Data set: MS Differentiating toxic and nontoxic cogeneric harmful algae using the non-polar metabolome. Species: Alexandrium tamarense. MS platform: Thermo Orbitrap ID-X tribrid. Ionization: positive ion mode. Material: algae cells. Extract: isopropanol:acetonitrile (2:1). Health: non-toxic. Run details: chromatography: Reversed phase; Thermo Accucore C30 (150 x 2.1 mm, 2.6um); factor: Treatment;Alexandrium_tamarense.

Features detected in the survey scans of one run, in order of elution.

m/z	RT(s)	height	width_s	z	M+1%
1385.868	388	3.4e5	4	1	74
918.738	388	3.2e5	3	1	53
1142.953	388	2.9e5	3	1	91
436.342	388	1.5e6	50	1	32
1066.755	388	7.7e5	4	1	83
1147.908	388	6.8e5	4	1	67
890.708	388	6.0e5	4	1	53
974.802	388	3.8e5	3	1	65
1474.953	388	3.6e5	4	1	90
393.298	388	3.6e5	15	-	-
612.556	389	2.8e6	4	1	45
617.512	389	2.5e6	4	1	42
1186.018	389	2.1e6	3	1	87
577.519	389	5.3e5	3	1	27
554.598	389	3.8e5	4	1	55
1212.034	390	9.1e5	4	1	70
986.802	390	6.0e5	4	1	79
916.724	390	5.1e5	4	-	-
685.499	390	3.4e5	4	-	-
531.522	390	3.2e5	3	1	34
944.754	390	3.0e5	3	1	55
743.559	390	1.0e6	4	1	51
766.635	390	4.2e5	4	1	56
535.556	391	6.5e5	4	1	47
622.661	391	4.8e5	8	-	-
636.677	391	4.5e5	4	1	45
623.664	391	3.4e5	4	-	-
923.717	391	3.2e5	10	1	60
693.564	392	3.7e5	4	1	56
173.448	392	2.9e5	6	-	-
895.621	392	1.6e6	4	1	67
918.698	392	1.0e6	3	1	54
856.703	392	5.7e5	4	1	51
688.609	392	4.1e5	4	-	-
765.622	392	3.2e5	4	-	-
861.658	392	3.1e5	3	1	58
764.619	393	3.8e5	4	-	-
922.714	393	4.6e5	10	-	-
791.790	393	4.6e5	5	1	68
1355.805	393	3.5e5	3	1	86
1144.769	393	3.0e5	4	1	74
826.713	394	8.5e5	4	1	61
1121.726	394	8.0e5	4	1	64
898.713	394	3.8e5	6	-	-
922.693	394	3.7e5	3	1	55
1372.832	394	3.3e5	4	1	67
964.739	395	2.1e6	3	1	79
907.656	395	1.0e6	4	1	52
868.645	395	9.0e5	4	1	57
901.574	395	6.0e5	3	1	66
840.671	395	3.4e5	4	1	46
934.749	395	3.2e5	3	1	58
852.671	395	3.2e5	5	1	75
879.600	395	3.0e5	4	-	-
936.707	395	2.9e5	3	1	84
892.645	395	1.4e6	3	1	50
604.566	395	4.4e5	3	1	43
898.750	395	3.8e5	3	1	46
691.671	395	3.2e5	3	-	-
1142.786	396	6.6e5	4	1	86
1016.740	396	6.6e5	3	1	86
911.674	396	3.6e5	5	1	55
986.802	396	2.6e6	3	1	75
916.724	396	2.2e6	3	1	58
1000.818	396	1.9e6	3	1	62
804.614	396	9.2e5	3	1	43
944.755	396	8.9e5	3	1	56
1164.901	396	4.9e5	3	1	81
1090.755	396	4.4e5	3	1	58
492.405	397	1.7e6	11	-	-
921.679	397	7.7e5	3	1	66
748.567	397	7.0e5	5	1	56
856.645	397	6.7e5	3	1	65
416.373	397	3.9e5	8	1	28
413.266	397	1.2e6	20	-	-
458.420	397	5.4e5	10	-	-
472.436	397	3.0e5	6	-	-
638.608	397	2.8e5	4	1	52
551.503	398	4.6e5	4	1	34
751.562	398	4.4e5	30	-	-
1196.927	398	4.1e5	6	1	91
568.530	398	3.4e5	4	1	44
464.373	398	2.8e5	9	-	-
928.760	398	1.8e6	3	1	69
971.695	398	1.1e6	3	1	82
666.687	398	3.2e5	6	1	46
994.771	399	1.5e6	3	1	66
1369.821	399	1.4e6	4	1	73
886.713	399	8.6e5	4	1	49
1062.833	399	8.2e5	4	1	70
1076.849	399	5.7e5	4	1	83
1404.376	399	3.7e5	2	2	98
1097.759	400	1.5e6	2	1	23
992.755	400	1.2e6	3	1	46
1386.848	400	1.2e6	3	1	74
1200.901	400	1.0e6	3	1	69
798.640	400	9.3e5	5	1	66
967.616	400	7.1e5	3	1	73
1168.803	400	5.6e5	3	1	75
1142.953	400	5.5e5	3	1	106
688.609	400	4.9e5	4	1	46
1403.874	400	4.4e5	3	1	81
1147.909	400	3.7e5	4	1	67
942.739	400	3.4e5	5	1	51
854.687	400	3.2e5	7	1	60
1582.138	400	1.5e6	3	1	102
878.687	400	1.1e6	6	1	51
906.718	400	9.0e5	5	1	76
862.713	400	8.8e5	3	1	49
1092.771	400	8.5e5	3	1	55
956.734	400	7.9e5	6	1	56
1121.691	400	7.0e5	4	1	85
1054.721	400	5.4e5	3	1	75
972.729	400	5.0e5	5	1	72
1659.155	400	4.3e5	2	1	76
618.525	400	4.0e5	3	1	65
1148.870	400	2.8e5	3	1	77
1099.709	401	2.0e6	4	1	70
1144.802	401	7.1e5	4	1	74
858.657	401	4.2e5	4	1	75
1659.657	401	3.7e5	2	-	-
974.781	401	3.6e5	4	1	97
950.745	401	3.2e5	4	-	-
924.729	401	3.0e5	4	-	-
904.703	401	1.3e6	4	1	60
1120.769	401	9.1e5	3	1	74
882.718	401	5.6e5	4	-	-
1000.760	401	4.5e5	4	1	62
900.708	401	3.1e5	3	-	-
952.739	402	2.8e6	3	1	70
887.616	402	2.3e6	3	1	71
934.692	402	1.9e6	3	1	74
966.755	402	1.6e6	3	1	76
976.739	402	1.2e6	3	1	65
911.617	402	1.1e6	3	-	-
806.687	402	6.8e5	3	1	59
990.754	402	6.4e5	2	1	68
933.672	402	5.4e5	3	-	-
948.729	402	5.1e5	9	1	80
918.660	402	3.7e5	3	1	48
954.718	402	3.7e5	5	1	72
1068.771	402	2.9e5	3	1	65
1444.402	402	2.9e5	3	-	-
906.260	402	2.9e6	3	1	76
894.661	402	1.7e6	4	1	64
856.645	402	1.6e6	4	1	48
1122.938	402	3.3e5	3	1	98
1308.913	403	3.7e5	8	-	-
782.645	403	1.1e6	6	-	-
783.648	403	9.1e5	5	-	-
1138.834	403	8.2e5	3	1	77
806.630	403	8.0e5	4	1	58
974.673	403	5.2e5	4	1	74
910.714	403	4.4e5	7	1	45
638.656	403	4.1e5	4	-	-
1190.917	403	3.6e5	3	1	99
1289.864	404	2.2e6	3	1	68
694.719	404	1.7e6	3	1	51
1824.450	404	1.2e6	2	1	102
1002.698	404	8.2e5	3	1	71
1272.838	404	7.9e5	3	1	87
1762.406	404	7.5e5	2	-	-
1800.293	404	7.1e5	2	1	57
935.212	404	4.9e5	2	-	-
920.620	404	4.5e5	3	-	-
1192.881	404	4.5e5	3	-	-
904.940	404	4.0e5	2	-	-
910.555	404	3.6e5	4	-	-
905.928	404	2.8e5	3	-	-
1118.786	404	2.5e6	3	1	50
593.598	404	2.3e6	4	1	37
680.703	404	1.5e6	4	1	47
892.724	404	1.1e6	4	1	51
1022.754	404	7.2e5	4	1	53
1047.818	404	4.9e5	3	1	78
1761.403	404	4.1e5	3	-	-
1174.934	404	3.6e5	3	1	80
1309.916	404	3.0e5	4	-	-
936.786	405	1.9e6	4	1	43
812.698	405	1.7e6	3	1	63
866.708	405	1.7e6	4	1	57
1001.540	405	7.9e5	4	1	72
876.672	405	7.5e5	3	1	68
1549.058	405	6.3e5	5	1	124
976.817	405	5.0e5	6	1	67
909.551	405	3.9e5	4	-	-
950.802	406	1.2e6	5	1	65
962.802	406	8.5e5	4	1	72
1150.886	406	7.1e5	3	1	88
1777.356	406	6.8e5	4	1	129
800.604	406	2.8e5	4	-	-
1218.860	406	1.5e6	3	1	74
1748.292	406	7.1e5	2	-	-
938.723	406	5.7e5	4	1	87
924.729	406	4.3e5	6	1	52
1099.742	406	4.3e5	4	1	90
904.594	406	3.2e5	2	-	-
1382.929	407	1.9e6	3	1	85
870.661	407	1.5e6	4	1	62
1828.375	407	7.6e5	3	-	-
